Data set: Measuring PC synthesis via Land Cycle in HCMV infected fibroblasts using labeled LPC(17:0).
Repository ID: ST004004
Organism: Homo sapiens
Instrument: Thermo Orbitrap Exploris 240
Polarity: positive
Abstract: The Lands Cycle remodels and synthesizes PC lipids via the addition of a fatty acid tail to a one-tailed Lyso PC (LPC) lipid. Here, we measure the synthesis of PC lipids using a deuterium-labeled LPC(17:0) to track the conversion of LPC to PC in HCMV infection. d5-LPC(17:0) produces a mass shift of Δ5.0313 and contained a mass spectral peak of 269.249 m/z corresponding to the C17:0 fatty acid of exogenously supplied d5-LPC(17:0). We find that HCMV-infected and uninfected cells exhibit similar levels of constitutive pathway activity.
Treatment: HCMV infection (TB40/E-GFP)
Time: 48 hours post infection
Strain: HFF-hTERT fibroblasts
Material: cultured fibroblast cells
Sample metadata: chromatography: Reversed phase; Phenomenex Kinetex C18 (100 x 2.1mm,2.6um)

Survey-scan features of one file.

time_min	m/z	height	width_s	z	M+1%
13.73	309.2059	2.4e4	12	-	-
13.74	838.7857	2.8e4	21	-	-
13.74	1409.1857	2.4e4	5	-	-
13.76	321.2636	2.6e4	9	-	-
13.78	1166.3241	4.0e4	4	2	151
13.78	1408.1771	2.5e4	11	-	-
13.78	853.7261	2.4e4	10	-	-
13.79	492.4279	3.5e4	8	-	-
13.80	631.4823	3.4e4	59	-	-
13.80	890.8161	2.7e4	7	-	-
13.82	281.0512	2.5e4	6	-	-
13.83	661.4926	3.2e4	55	-	-
13.83	378.2184	3.1e4	15	-	-
13.83	382.3164	2.8e4	14	-	-
13.85	276.1957	2.8e4	75	-	-
13.86	766.5811	3.8e4	25	-	-
13.86	627.2346	3.4e4	52	-	-
13.86	499.4034	3.3e4	60	-	-
13.86	556.4419	2.6e4	33	-	-
13.87	396.3473	3.4e4	120	-	-
13.88	465.3768	2.8e4	21	-	-
13.88	284.1411	2.6e4	8	-	-
13.88	288.2896	2.5e4	9	-	-
13.88	428.2795	2.5e4	13	-	-
13.91	445.2696	2.8e4	19	-	-
13.91	397.1415	2.5e4	33	-	-
13.92	1203.3347	5.1e4	3	2	101
13.92	613.5151	2.9e4	9	-	-
13.92	394.3467	2.6e4	6	-	-
13.92	486.2759	2.4e4	3	-	-
13.93	360.2076	2.8e4	15	-	-
13.94	1429.2397	5.4e4	10	-	-
13.94	1073.0211	4.2e4	7	1	72
13.94	1513.3359	4.1e4	17	-	-
13.94	964.9218	3.4e4	8	-	-
13.94	748.5417	2.9e4	9	-	-
13.94	660.5926	2.8e4	10	-	-
13.94	674.6296	2.5e4	4	-	-
13.94	200.2009	2.5e4	14	-	-
13.94	948.8941	2.4e4	3	-	-
